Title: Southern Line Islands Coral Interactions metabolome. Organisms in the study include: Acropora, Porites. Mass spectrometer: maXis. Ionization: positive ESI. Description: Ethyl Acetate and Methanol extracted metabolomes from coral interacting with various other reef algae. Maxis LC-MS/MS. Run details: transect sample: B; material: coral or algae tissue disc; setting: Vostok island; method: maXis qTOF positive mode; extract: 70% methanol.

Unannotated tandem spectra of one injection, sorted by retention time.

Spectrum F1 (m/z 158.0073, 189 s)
88.952 38
97.930 42
97.956 100
106.959 41
116.929 43
118.063 36
122.091 35
124.974 70
134.981 33
152.945 34

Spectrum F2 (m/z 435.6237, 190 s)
63.062 33
112.049 61
136.060 100
152.059 56
153.068 36
216.092 47
269.115 34
332.087 48
360.238 59
378.862 56

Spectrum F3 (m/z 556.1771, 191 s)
110.023 33
119.036 27
136.061 100
185.047 24
216.086 31
225.076 24
234.104 24
371.403 32
495.792 24
536.960 23

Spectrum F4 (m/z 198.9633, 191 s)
91.055 31
118.024 35
120.959 35
138.953 100
140.957 53
156.082 33
156.964 31
157.956 32
158.966 42
174.974 42

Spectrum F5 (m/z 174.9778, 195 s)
93.059 30
116.928 33
120.955 31
122.962 32
123.943 38
138.953 95
140.954 32
155.908 31
156.960 100
174.979 30

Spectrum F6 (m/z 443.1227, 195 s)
136.060 86
152.056 100
216.088 42
216.980 22
217.092 23
288.099 22
294.021 21
329.971 25
381.027 23
404.687 23

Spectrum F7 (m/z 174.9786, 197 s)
53.938 24
103.050 28
115.960 21
118.928 32
119.950 25
120.940 34
138.949 100
156.962 51
157.960 22
158.960 23

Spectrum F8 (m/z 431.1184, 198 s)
99.045 28
112.048 100
113.044 28
126.069 30
133.087 28
152.056 45
293.168 30
298.086 27
327.028 27
338.877 27

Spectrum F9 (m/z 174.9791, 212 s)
96.981 48
106.959 55
110.097 56
116.924 44
120.950 46
122.950 44
128.023 34
138.952 85
140.951 57
156.960 100

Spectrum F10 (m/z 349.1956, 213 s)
62.980 83
123.081 100
192.877 64
212.973 59
220.912 66
270.904 71
273.333 75
280.914 83
291.160 66
338.902 97

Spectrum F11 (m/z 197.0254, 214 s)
100.957 35
116.967 33
117.068 35
132.010 43
138.951 88
139.946 32
140.959 57
156.961 100
169.071 31
174.981 59

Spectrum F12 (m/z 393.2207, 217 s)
149.023 100
155.013 22
215.082 30
275.873 28
281.893 34
285.924 23
309.068 23
333.156 25
345.856 31
374.344 26

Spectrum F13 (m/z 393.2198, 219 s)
149.018 100
179.019 69
186.094 69
210.168 68
299.365 67
307.886 76
312.883 75
328.912 68
335.886 61
345.900 82

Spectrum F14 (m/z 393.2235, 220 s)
136.935 79
158.083 77
177.094 75
184.139 79
191.121 100
254.877 79
260.982 89
299.885 84
312.172 84
316.835 84

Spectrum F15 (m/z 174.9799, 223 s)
90.976 28
110.055 34
117.957 39
120.952 42
122.944 30
134.173 34
138.952 100
138.971 30
156.962 74
157.958 36

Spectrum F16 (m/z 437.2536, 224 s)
169.169 67
175.102 56
267.088 61
272.055 100
282.886 56
320.391 58
325.865 71
328.944 80
343.217 56
368.872 58

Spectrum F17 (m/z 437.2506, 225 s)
115.089 79
309.904 85
322.335 90
328.984 85
331.834 79
342.314 94
357.839 83
358.864 100
369.254 83
398.873 85

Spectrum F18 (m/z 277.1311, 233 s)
94.985 59
121.020 69
143.060 74
159.080 56
200.929 55
213.927 56
216.935 67
234.953 88
266.124 100
267.131 59

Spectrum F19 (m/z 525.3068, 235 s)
115.091 83
206.150 76
288.081 69
328.886 72
378.320 81
386.184 69
406.827 78
425.314 86
425.787 76
447.824 100

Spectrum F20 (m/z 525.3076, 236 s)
117.905 82
141.112 83
142.105 73
191.109 77
341.079 87
372.370 100
374.886 77
399.184 93
453.872 78
523.272 72

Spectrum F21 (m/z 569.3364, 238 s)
110.942 100
116.063 61
149.020 65
333.105 71
333.131 61
353.182 74
479.265 71
488.811 74
495.199 69
545.987 62

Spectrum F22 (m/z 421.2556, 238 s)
160.129 100
179.123 70
237.186 72
284.928 75
286.129 82
291.874 73
310.844 93
358.348 91
373.812 69
379.863 84

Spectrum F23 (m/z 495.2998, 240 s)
169.099 74
196.133 87
199.071 83
247.126 78
333.211 76
364.831 80
366.887 83
388.170 100
417.113 76
493.266 93

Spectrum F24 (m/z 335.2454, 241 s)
125.029 21
135.044 22
136.076 31
195.922 23
206.154 100
207.158 28
208.104 24
221.925 23
231.978 23
290.210 54

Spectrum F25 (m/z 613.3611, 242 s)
129.106 70
173.090 70
192.065 81
342.160 85
381.252 79
472.815 83
502.293 96
586.074 100
604.601 74
611.659 89

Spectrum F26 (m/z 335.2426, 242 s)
118.098 22
131.049 27
132.099 25
150.091 23
161.866 22
174.123 25
199.082 24
201.118 21
206.152 100
291.208 27

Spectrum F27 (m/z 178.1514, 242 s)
109.098 65
117.075 83
117.951 65
121.086 77
124.976 100
128.959 98
152.117 79
157.963 79
170.094 75
173.011 88

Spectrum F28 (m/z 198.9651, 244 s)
115.962 35
120.950 62
122.948 44
138.952 53
140.959 45
156.962 63
156.982 44
174.978 100
176.977 36
192.963 39

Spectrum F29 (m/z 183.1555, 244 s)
97.961 39
106.966 49
116.970 43
122.083 32
126.968 100
138.964 38
140.954 36
142.079 37
152.950 36
156.989 32

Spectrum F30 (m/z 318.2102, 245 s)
116.073 25
178.119 26
205.133 100
206.137 32
232.907 28
257.135 49
282.047 29
301.677 32
304.154 27
318.209 33

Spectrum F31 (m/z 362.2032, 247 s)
119.084 79
130.048 95
134.942 76
163.916 79
232.918 71
282.906 100
288.886 97
299.213 77
305.063 92
328.897 87

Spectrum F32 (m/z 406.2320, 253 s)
144.076 91
186.105 86
222.070 82
260.166 95
301.152 98
302.139 80
310.869 100
317.124 89
324.369 89
361.208 100

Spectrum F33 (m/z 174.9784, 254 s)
116.930 39
117.068 33
124.974 35
133.977 42
136.075 33
138.954 34
140.947 37
148.079 38
156.961 100
174.975 52

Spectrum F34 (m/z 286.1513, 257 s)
102.058 76
110.094 63
131.085 73
171.022 65
184.108 96
185.122 100
203.916 79
211.075 64
228.125 63
275.955 83

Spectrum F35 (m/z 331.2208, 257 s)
58.012 25
97.968 23
129.074 29
140.144 26
163.853 22
176.069 40
205.077 31
253.094 24
269.954 25
287.175 100

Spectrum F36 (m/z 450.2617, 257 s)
285.994 72
295.366 71
319.707 72
346.878 72
361.932 100
362.102 81
375.449 68
388.884 79
392.929 67
447.228 85

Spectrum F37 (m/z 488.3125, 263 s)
121.108 75
147.104 100
217.103 92
262.118 80
309.180 87
378.727 77
399.315 87
425.467 80
458.970 81
460.729 77

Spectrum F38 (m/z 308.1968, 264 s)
98.058 17
137.084 21
140.071 18
148.079 18
164.069 19
194.076 30
204.108 26
223.127 19
246.147 100
264.156 83

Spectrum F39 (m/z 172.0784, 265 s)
92.899 32
116.928 21
131.923 31
134.951 33
148.957 35
152.952 23
156.070 25
156.960 100

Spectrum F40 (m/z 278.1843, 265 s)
116.937 27
123.067 100
136.074 42
150.090 43
164.106 52
178.120 32
198.928 68
206.153 70
207.155 36
234.950 29

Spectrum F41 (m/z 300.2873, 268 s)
140.142 100
141.147 51
164.927 29
209.159 54
231.106 29
235.166 42
245.156 31
251.915 31
256.130 30
263.729 55

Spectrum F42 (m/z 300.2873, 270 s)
140.143 100
141.144 51
142.055 26
165.091 21
171.127 44
204.127 20
209.148 36
234.083 24
256.914 20
263.734 52

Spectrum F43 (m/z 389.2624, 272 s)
141.044 77
147.030 100
189.045 85
241.053 74
249.073 90
264.088 95
268.838 75
280.925 87
289.919 77
315.887 85

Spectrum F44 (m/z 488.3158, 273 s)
141.044 58
208.889 68
222.902 64
229.122 59
241.084 66
360.851 66
410.828 63
413.263 80
421.850 62
470.287 100

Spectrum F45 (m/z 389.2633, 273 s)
99.047 86
112.069 73
148.826 80
159.118 76
168.996 75
220.120 76
260.199 100
282.880 80
310.896 76
352.151 88

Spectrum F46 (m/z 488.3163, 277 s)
110.076 90
136.082 70
144.067 64
145.064 74
169.063 100
302.919 67
348.860 72
349.240 68
411.886 74
426.996 86

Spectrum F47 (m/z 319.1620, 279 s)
145.026 73
181.075 61
193.140 71
232.111 62
236.131 100
236.942 70
252.923 65
280.151 57
284.878 78
303.159 64

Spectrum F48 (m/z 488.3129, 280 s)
123.043 66
223.145 56
299.917 57
301.155 67
322.876 59
368.913 100
384.002 65
392.827 57
449.245 62
471.299 87

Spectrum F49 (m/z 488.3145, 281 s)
250.148 89
259.136 84
260.317 82
361.334 100
385.199 84
428.856 89
429.853 91
446.902 80
471.294 76
486.253 91

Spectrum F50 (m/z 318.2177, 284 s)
106.068 43
119.088 51
133.105 45
137.080 77
164.069 51
181.072 47
194.080 100
222.019 46
296.915 47
314.804 43

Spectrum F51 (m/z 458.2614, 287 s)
144.064 44
175.076 46
213.148 44
271.146 67
286.119 42
306.055 44
311.880 47
354.185 60
355.188 100
355.659 44

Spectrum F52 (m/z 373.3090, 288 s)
114.083 29
114.102 69
116.068 30
123.072 38
163.102 30
246.187 41
254.880 31
260.199 100
264.962 30
285.231 31

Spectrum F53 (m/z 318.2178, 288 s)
144.086 62
148.079 49
150.084 45
154.990 47
165.040 43
181.070 100
185.904 45
194.081 72
195.081 46
301.135 44

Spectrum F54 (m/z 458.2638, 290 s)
97.992 39
107.083 31
130.103 28
155.060 33
187.105 39
285.110 31
299.138 29
355.182 100
357.175 35
425.336 33

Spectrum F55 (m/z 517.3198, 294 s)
112.043 24
159.092 23
213.096 24
229.152 25
260.131 25
260.202 100
261.206 44
294.861 27
427.473 22
438.510 25

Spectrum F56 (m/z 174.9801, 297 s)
88.954 37
99.064 34
105.072 35
116.937 31
118.013 39
122.953 36
131.076 26
138.947 100
156.961 42
158.958 23

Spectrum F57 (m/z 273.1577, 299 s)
119.062 82
131.088 79
132.090 79
156.043 83
166.090 83
166.962 86
199.092 100
203.104 83
234.748 89
253.135 85

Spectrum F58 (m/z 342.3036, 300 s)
114.130 38
127.031 39
148.111 40
151.085 38
184.939 41
242.192 67
256.206 100
258.225 68
270.218 66
284.133 54

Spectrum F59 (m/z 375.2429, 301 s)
130.057 41
136.074 35
197.107 34
232.175 46
246.178 50
256.174 35
260.206 100
262.069 35
276.958 40
277.091 37

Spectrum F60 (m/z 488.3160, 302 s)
185.215 69
260.169 65
260.194 68
266.067 69
268.896 67
348.871 67
367.943 80
413.265 100
470.290 97
471.289 80

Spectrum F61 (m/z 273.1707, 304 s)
107.086 100
120.081 65
133.131 69
136.024 70
182.046 76
202.098 65
229.219 70
235.129 65
250.898 67
260.200 83

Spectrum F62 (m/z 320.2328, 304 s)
124.070 14
136.074 18
149.110 15
150.091 20
194.081 70
195.082 18
206.154 100
209.100 15
303.120 15
318.205 81

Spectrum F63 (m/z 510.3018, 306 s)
104.110 57
221.095 53
265.134 55
290.900 67
326.074 62
351.144 53
437.349 66
448.853 53
456.399 57
507.258 100

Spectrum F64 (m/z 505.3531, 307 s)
271.121 75
293.046 77
295.230 75
315.169 92
387.998 74
422.128 100
446.188 74
473.431 75
486.245 84
486.328 74

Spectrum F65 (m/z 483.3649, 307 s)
110.053 33
227.183 37
260.169 33
322.218 40
337.249 52
393.179 33
407.483 35
412.281 100
413.279 49
475.773 37

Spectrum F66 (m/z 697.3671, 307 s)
129.101 63
374.140 65
403.150 59
499.888 54
536.629 54
552.551 68
618.744 62
681.352 60
683.229 56
695.325 100

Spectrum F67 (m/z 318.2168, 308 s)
94.068 15
137.084 38
150.090 41
180.070 16
181.074 54
194.080 100
204.155 15
206.151 31
208.095 23
273.900 15

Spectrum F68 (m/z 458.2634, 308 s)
137.040 13
146.107 13
157.101 12
159.114 22
194.035 14
316.999 13
355.184 100
356.185 15
357.189 26
414.260 18

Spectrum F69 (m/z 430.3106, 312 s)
157.099 51
161.135 44
211.144 55
227.143 56
227.178 45
295.238 46
319.241 54
329.163 48
337.247 100
338.251 44

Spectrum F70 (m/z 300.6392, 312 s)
109.100 100
135.055 65
164.955 64
214.110 66
219.178 64
221.111 66
244.103 72
244.126 71
261.062 72
262.144 70

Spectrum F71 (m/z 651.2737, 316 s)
202.011 62
210.082 80
213.110 60
244.213 100
349.873 66
354.077 56
387.332 56
488.834 60
575.557 55
637.339 58

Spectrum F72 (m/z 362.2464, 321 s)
181.074 15
204.131 13
219.164 12
260.201 23
272.205 11
300.196 71
300.232 12
301.196 17
318.206 100
319.209 14

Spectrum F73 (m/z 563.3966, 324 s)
184.123 67
231.045 66
236.141 67
258.199 83
330.058 71
386.252 100
399.375 84
458.265 76
477.041 66
546.086 67

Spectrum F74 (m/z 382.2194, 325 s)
136.040 100
174.011 31
220.135 31
236.205 38
274.216 40
275.203 32
283.058 28
307.224 33
307.688 29
380.230 41

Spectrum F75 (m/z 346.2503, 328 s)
123.065 43
129.065 14
136.076 36
137.082 13
150.091 16
210.009 11
222.106 13
260.200 100
261.203 28
344.227 13

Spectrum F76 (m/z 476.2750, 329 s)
127.032 100
179.069 64
277.173 57
345.194 49
355.178 94
356.184 42
373.190 74
374.189 47
375.192 66
432.267 71

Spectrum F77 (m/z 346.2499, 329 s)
109.067 21
115.059 20
121.087 21
136.069 36
161.067 20
164.067 20
215.179 33
239.948 21
260.200 100
344.212 23

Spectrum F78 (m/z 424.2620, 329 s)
103.989 7
119.050 17
123.043 52
129.018 6
139.077 6
147.040 22
165.052 27
252.907 7
260.200 100
261.203 30

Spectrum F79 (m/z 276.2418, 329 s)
122.065 20
123.065 56
136.074 29
137.078 18
138.090 21
164.105 27
174.986 20
206.154 100
207.154 27
233.910 21

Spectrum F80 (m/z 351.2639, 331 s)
49.066 19
117.068 31
131.085 23
133.098 29
144.080 100
145.082 23
145.101 23
159.112 22
161.129 27
206.157 28

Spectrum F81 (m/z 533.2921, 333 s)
102.066 77
170.073 83
214.929 78
354.076 78
368.917 100
374.970 78
378.319 75
392.305 85
479.843 85
530.281 80

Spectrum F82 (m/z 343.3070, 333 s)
105.994 20
117.036 18
135.073 21
183.173 33
222.110 27
232.035 19
240.231 100
241.234 28
260.200 39
321.903 20

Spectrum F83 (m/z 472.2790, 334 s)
104.107 36
127.034 56
139.030 25
183.082 26
185.038 51
191.065 46
231.188 40
282.852 25
369.196 100
385.198 28

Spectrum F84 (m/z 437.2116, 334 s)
106.074 37
129.072 43
176.030 37
217.898 35
285.849 35
331.179 100
332.184 54
351.165 41
378.215 46
401.266 35

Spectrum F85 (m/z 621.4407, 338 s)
180.099 83
214.195 75
266.896 73
378.161 75
394.153 83
400.329 100
412.163 77
448.190 77
479.059 82
563.141 77

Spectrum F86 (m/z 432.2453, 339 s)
127.034 57
158.993 27
185.100 37
206.051 27
301.171 40
311.157 59
312.166 31
329.166 100
330.169 37
331.183 63

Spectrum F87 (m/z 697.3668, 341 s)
149.137 41
173.132 37
175.115 41
243.205 35
276.131 34
333.156 35
360.166 39
418.878 33
419.795 39
695.328 100

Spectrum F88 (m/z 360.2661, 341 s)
107.085 26
141.034 31
162.125 27
180.144 27
230.921 29
248.938 31
250.822 29
260.202 100
261.203 35
269.912 29

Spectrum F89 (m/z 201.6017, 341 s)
105.072 35
114.961 40
115.934 36
115.964 55
135.080 44
140.956 100
144.964 33
145.100 35
158.965 36
186.048 34

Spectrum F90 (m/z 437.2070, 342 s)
149.056 54
189.958 54
195.139 58
251.121 52
271.068 50
271.215 51
303.189 59
317.941 53
391.238 100
399.255 52

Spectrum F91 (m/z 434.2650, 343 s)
94.981 31
125.016 30
127.031 51
186.096 34
234.217 45
303.189 31
331.187 100
332.184 46
350.170 35
390.261 37

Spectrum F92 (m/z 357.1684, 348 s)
111.024 52
158.996 71
169.029 56
230.053 51
261.036 54
268.123 51
276.124 100
277.129 75
293.053 82
315.159 60

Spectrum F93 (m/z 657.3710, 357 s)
103.042 44
121.099 47
149.131 67
193.112 41
243.213 49
333.239 70
335.255 100
425.175 43
437.187 48
439.251 47

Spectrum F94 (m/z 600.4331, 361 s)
104.107 23
129.004 30
251.128 23
293.048 24
347.119 24
464.272 28
471.184 25
489.087 26
582.395 100
583.406 39

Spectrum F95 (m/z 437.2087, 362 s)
192.104 77
209.032 70
228.062 100
268.834 69
287.122 73
348.848 78
358.212 69
359.237 84
374.824 80
377.271 75

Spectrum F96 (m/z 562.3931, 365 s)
104.106 100
107.083 26
178.118 33
253.880 25
286.183 27
333.134 25
358.665 28
399.355 26
552.232 26
555.432 26

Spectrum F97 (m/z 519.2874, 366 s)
104.104 18
179.160 11
184.074 77
185.079 13
194.099 11
245.222 11
248.135 11
271.128 100
272.137 16
304.112 11

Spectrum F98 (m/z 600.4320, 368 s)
200.827 50
315.165 40
319.939 38
346.166 41
382.879 47
444.843 45
513.696 41
518.965 44
553.285 40
582.395 100

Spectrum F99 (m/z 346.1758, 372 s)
101.011 70
121.101 58
135.161 58
141.093 58
147.121 83
154.023 69
161.130 58
189.120 65
200.185 64
293.051 100

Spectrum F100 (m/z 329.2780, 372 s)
116.058 61
118.919 61
123.067 61
129.072 100
132.901 68
147.111 62
184.044 64
210.119 64
260.198 92
297.206 68

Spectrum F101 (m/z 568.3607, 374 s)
104.104 26
105.070 14
184.073 100
185.015 12
185.056 15
199.035 12
203.056 12
309.201 13
324.046 15
369.083 14

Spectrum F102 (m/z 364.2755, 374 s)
89.116 28
105.070 100
111.078 28
123.085 35
140.027 31
154.956 38
181.086 27
184.071 30
234.126 29
245.062 28

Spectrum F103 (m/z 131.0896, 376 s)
91.067 28
101.011 29
105.068 37
115.050 100
116.057 63
116.926 31
129.058 20
131.088 31

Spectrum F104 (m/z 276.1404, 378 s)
91.056 40
117.860 38
130.999 100
136.931 36
140.017 34
168.099 36
198.925 40
205.120 39
227.015 38
273.077 64

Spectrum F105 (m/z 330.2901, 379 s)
116.064 18
128.061 30
129.068 24
136.077 29
137.080 18
151.101 20
162.089 28
204.136 24
260.199 100
261.203 30

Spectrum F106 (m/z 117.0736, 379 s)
115.054 100
115.110 15
115.181 15
115.469 12

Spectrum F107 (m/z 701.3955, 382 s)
148.115 49
172.146 52
179.086 60
195.104 51
273.100 57
289.148 51
359.664 57
438.208 100
502.900 53
678.891 56

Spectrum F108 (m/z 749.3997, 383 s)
104.128 100
293.069 88
320.228 86
355.978 82
364.208 80
418.228 86
423.077 88
437.228 94
487.294 92
514.708 86

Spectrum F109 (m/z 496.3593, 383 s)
103.076 9
104.103 10
109.070 9
156.033 10
184.073 100
236.146 29
249.145 11
314.106 10
459.252 9
496.358 15

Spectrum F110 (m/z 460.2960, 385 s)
127.036 28
156.035 22
220.075 22
265.158 48
337.272 48
342.212 27
359.215 23
360.219 26
417.238 100
418.246 31

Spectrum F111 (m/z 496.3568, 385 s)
54.058 6
95.086 8
104.107 6
184.073 100
236.148 14
236.217 7
314.286 6
426.728 8
478.347 14
496.359 18

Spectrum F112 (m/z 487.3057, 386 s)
140.921 58
156.025 54
224.005 56
242.283 73
260.198 100
275.089 64
289.148 54
371.441 52
431.249 99
462.785 54

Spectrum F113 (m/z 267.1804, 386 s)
98.983 100
124.993 19
127.018 22
128.067 26
143.086 21
161.042 20
162.942 22
179.053 23
181.129 20
184.098 28

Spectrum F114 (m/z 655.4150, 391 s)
104.107 15
145.051 21
163.061 26
239.235 89
313.270 100
314.276 44
331.281 20
332.273 22
391.290 17
460.297 23

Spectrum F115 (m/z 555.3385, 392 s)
98.984 3
177.028 5
233.090 27
234.093 5
251.103 4
289.152 100
290.155 19
291.158 3
307.166 6
313.271 5

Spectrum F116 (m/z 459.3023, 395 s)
120.965 4
145.998 6
271.133 5
367.088 5
401.240 20
417.237 5
419.251 100
419.326 4
420.253 6
435.215 5

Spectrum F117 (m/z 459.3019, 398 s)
145.996 9
321.280 5
401.240 19
401.299 5
417.232 6
419.253 100
420.257 21
435.215 9
453.228 7
457.237 7

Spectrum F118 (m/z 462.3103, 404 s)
143.079 36
145.997 64
168.076 41
270.174 38
316.697 32
339.285 63
417.236 48
419.253 100
420.259 57
423.241 45
